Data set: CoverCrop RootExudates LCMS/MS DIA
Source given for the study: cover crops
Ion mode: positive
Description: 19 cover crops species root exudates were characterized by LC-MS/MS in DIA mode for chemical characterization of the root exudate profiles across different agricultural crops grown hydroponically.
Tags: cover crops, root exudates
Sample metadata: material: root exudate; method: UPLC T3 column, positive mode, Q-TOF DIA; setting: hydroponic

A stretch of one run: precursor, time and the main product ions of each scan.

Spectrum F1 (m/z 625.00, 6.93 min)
289.189 100
327.142 90
339.193 58
453.115 56
341.209 39
149.024 37
359.219 35
279.094 35
84.960 33
201.047 31
207.066 30
272.238 29
254.191 29
284.238 25
115.055 24
152.068 24
134.060 24
236.144 22

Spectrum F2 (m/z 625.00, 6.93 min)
327.142 100
341.209 77
453.115 73
289.188 63
359.220 50
149.024 44
279.094 40
84.960 38
339.193 38
201.047 37
272.238 35
207.066 32
254.192 32
134.060 28
329.137 26
325.126 26
152.070 26
284.238 24

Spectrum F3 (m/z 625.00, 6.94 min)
341.209 100
327.142 66
453.115 57
359.220 56
279.094 39
445.277 39
201.047 37
134.060 36
149.023 35
84.960 33
152.069 32
329.136 30
272.237 30
289.188 29
207.066 25
284.238 24
254.191 24
325.127 23

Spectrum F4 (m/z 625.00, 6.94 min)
341.209 100
359.219 66
445.277 48
453.115 39
134.060 39
152.070 34
84.960 34
279.093 34
329.137 32
201.047 32
336.158 31
272.238 31
327.142 29
149.024 26
378.279 21
254.191 20
441.211 20
284.237 20

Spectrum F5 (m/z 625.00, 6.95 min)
359.219 100
341.209 89
336.157 76
134.061 55
445.277 51
152.069 47
84.960 41
378.279 41
279.093 36
453.114 34
201.046 34
329.136 30
272.238 29
284.238 26
236.143 24
296.201 24
469.246 22
254.192 22

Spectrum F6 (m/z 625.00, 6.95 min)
359.220 100
336.158 80
134.061 52
341.209 49
152.070 41
378.279 30
445.279 28
84.960 27
201.047 26
279.094 25
272.239 22
469.245 21
314.176 21
453.115 20
360.223 20
337.162 19
236.143 17
329.137 17

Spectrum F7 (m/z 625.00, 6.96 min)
359.219 100
336.157 78
134.060 55
152.069 40
341.208 36
84.960 24
378.279 23
279.094 22
314.175 21
469.245 20
388.210 20
201.046 19
360.222 19
222.127 17
272.237 17
453.115 17
286.252 16
337.161 16

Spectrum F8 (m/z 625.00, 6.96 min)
359.220 100
134.060 85
336.157 71
152.070 58
341.209 44
388.212 39
225.197 36
222.128 28
279.093 23
84.960 22
201.047 22
360.224 21
314.176 19
378.278 18
469.245 18
100.113 17
272.238 17
284.238 16

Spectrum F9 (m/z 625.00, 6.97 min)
134.060 100
152.070 69
359.219 66
225.197 57
388.211 51
341.209 49
336.157 42
222.128 29
100.113 27
84.081 20
279.094 20
84.960 19
143.118 19
201.047 18
361.231 14
513.284 13
360.223 13
272.237 13

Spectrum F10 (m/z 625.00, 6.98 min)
134.060 100
152.071 71
225.197 60
388.211 54
341.208 37
359.219 34
100.112 28
222.128 27
143.118 20
84.081 20
336.158 17
373.198 14
279.093 14
201.047 14
389.213 13
237.149 13
84.960 13
513.285 12

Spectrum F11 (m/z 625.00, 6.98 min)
134.060 100
152.071 75
225.197 57
388.211 46
341.208 29
100.112 27
620.393 23
222.128 21
143.118 18
359.219 17
373.199 17
469.330 15
84.081 15
375.213 14
84.960 13
299.174 13
513.284 12
237.149 11

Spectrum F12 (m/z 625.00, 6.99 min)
134.060 100
152.070 77
225.197 41
620.394 41
388.212 30
375.213 29
469.331 25
341.208 23
373.198 21
100.112 17
621.397 15
222.128 15
451.320 14
143.117 14
299.174 13
602.383 13
359.220 12
513.283 10

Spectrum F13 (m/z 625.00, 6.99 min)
134.060 100
152.071 83
620.395 55
375.214 41
341.208 32
469.331 31
225.197 25
621.398 21
373.199 21
451.321 19
602.383 16
388.212 14
359.220 13
100.112 11
299.174 11
433.310 10
222.128 10
279.094 9

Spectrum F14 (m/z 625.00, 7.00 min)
134.060 100
152.071 83
620.393 57
341.209 56
375.214 50
469.330 35
621.397 23
451.320 21
373.199 19
602.382 18
225.197 14
359.220 13
433.310 12
342.212 11
317.211 10
376.218 10
470.334 10
279.094 9

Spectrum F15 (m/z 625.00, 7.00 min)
134.060 100
341.208 96
152.070 82
620.394 55
375.214 53
469.329 34
621.397 21
451.320 20
342.211 19
373.198 18
602.382 17
359.219 12
317.211 12
433.309 11
376.218 10
279.093 10
335.221 9
470.333 9

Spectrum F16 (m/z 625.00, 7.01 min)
341.208 100
134.060 66
152.071 59
375.214 35
620.393 31
453.336 23
469.329 21
342.211 20
373.198 13
451.320 13
621.397 12
471.346 10
602.383 10
279.094 9
201.046 9
359.220 9
84.960 9
317.212 8

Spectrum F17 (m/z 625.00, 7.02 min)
341.208 100
134.060 57
152.071 53
453.336 46
375.213 23
471.345 22
342.212 19
620.393 18
357.203 17
373.198 15
207.174 15
454.339 13
469.329 13
435.326 13
84.960 10
201.047 10
279.093 9
585.378 9

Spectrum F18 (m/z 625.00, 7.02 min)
341.208 100
453.336 80
134.060 64
152.070 59
357.203 57
471.346 40
373.198 31
207.175 26
454.339 24
435.326 22
342.212 19
375.213 17
279.094 16
585.379 15
593.384 15
201.047 15
84.960 14
189.164 13

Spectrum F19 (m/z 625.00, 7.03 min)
357.203 100
453.336 59
341.208 53
134.060 49
152.071 43
373.197 38
471.346 28
358.207 21
207.174 18
435.324 17
454.339 17
279.094 12
84.960 12
201.047 12
252.176 12
585.378 11
485.236 11
593.383 11

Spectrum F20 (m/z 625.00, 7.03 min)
357.204 100
134.061 29
373.198 26
453.336 23
358.207 21
152.070 21
341.208 19
270.241 12
471.345 11
116.071 8
279.093 8
201.047 8
207.175 7
454.339 7
84.960 7
343.188 7
435.326 6
489.303 6

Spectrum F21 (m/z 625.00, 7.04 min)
357.204 100
134.061 20
358.207 20
373.197 19
152.070 14
341.209 14
270.242 13
116.071 9
453.337 9
317.211 6
429.189 6
330.264 6
84.960 6
279.094 6
343.188 5
489.303 5
201.047 5
299.201 5

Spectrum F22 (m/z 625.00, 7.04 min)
357.203 100
358.207 21
341.209 15
373.197 15
134.060 15
270.242 14
152.070 11
116.071 8
429.188 8
317.211 7
330.264 7
84.960 6
279.094 6
201.047 6
299.200 5
266.191 5
453.336 5
489.302 4

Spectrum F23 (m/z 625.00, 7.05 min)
357.203 100
358.207 20
341.209 20
134.060 15
373.197 15
270.241 14
429.189 13
152.070 10
116.070 9
84.960 8
469.328 7
279.094 7
201.046 7
317.210 7
330.264 6
266.191 6
299.199 6
583.274 6

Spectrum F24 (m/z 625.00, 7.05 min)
357.204 100
341.209 27
429.189 27
358.207 20
469.330 20
373.198 18
134.061 15
270.240 14
152.070 13
201.047 12
279.094 12
84.960 12
601.374 11
343.188 10
451.320 10
508.288 9
583.274 9
116.070 9

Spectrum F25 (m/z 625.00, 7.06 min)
357.204 100
429.188 56
240.232 47
469.330 46
341.209 30
601.374 29
343.188 28
373.198 26
451.321 24
84.960 23
238.160 21
134.060 19
358.206 19
279.094 19
201.047 18
152.069 18
487.340 17
619.384 15

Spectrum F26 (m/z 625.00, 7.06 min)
240.232 100
429.188 50
469.330 40
357.204 39
343.187 29
373.199 24
601.372 24
451.320 20
238.159 20
84.960 19
201.047 19
487.341 16
279.093 16
341.209 16
619.384 16
152.069 15
134.060 15
241.236 14

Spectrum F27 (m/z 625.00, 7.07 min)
240.233 100
429.188 25
373.197 19
469.331 19
343.188 17
241.236 17
238.160 14
357.204 13
84.960 13
279.095 12
445.269 11
601.372 10
201.047 10
451.321 9
395.167 9
134.060 9
152.069 9
423.290 7

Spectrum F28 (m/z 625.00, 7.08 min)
240.233 100
373.199 21
241.236 17
429.189 14
84.960 11
238.159 10
343.188 10
469.331 10
279.095 9
395.169 9
445.270 9
201.047 9
152.069 7
134.060 7
521.240 6
345.252 6
254.191 6
252.175 6

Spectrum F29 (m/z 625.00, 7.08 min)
240.233 100
373.198 26
241.236 16
201.047 11
279.094 10
84.960 10
238.159 9
429.187 8
134.060 8
521.237 8
395.168 8
445.272 7
152.070 7
252.176 7
228.084 7
343.188 7
345.250 7
371.182 6

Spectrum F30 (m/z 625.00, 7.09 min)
240.233 100
373.198 41
241.236 17
279.094 16
84.960 14
201.046 14
529.263 13
134.060 13
228.085 12
152.069 10
222.128 10
238.159 10
252.175 9
345.252 9
521.237 9
371.183 8
395.166 8
343.188 8
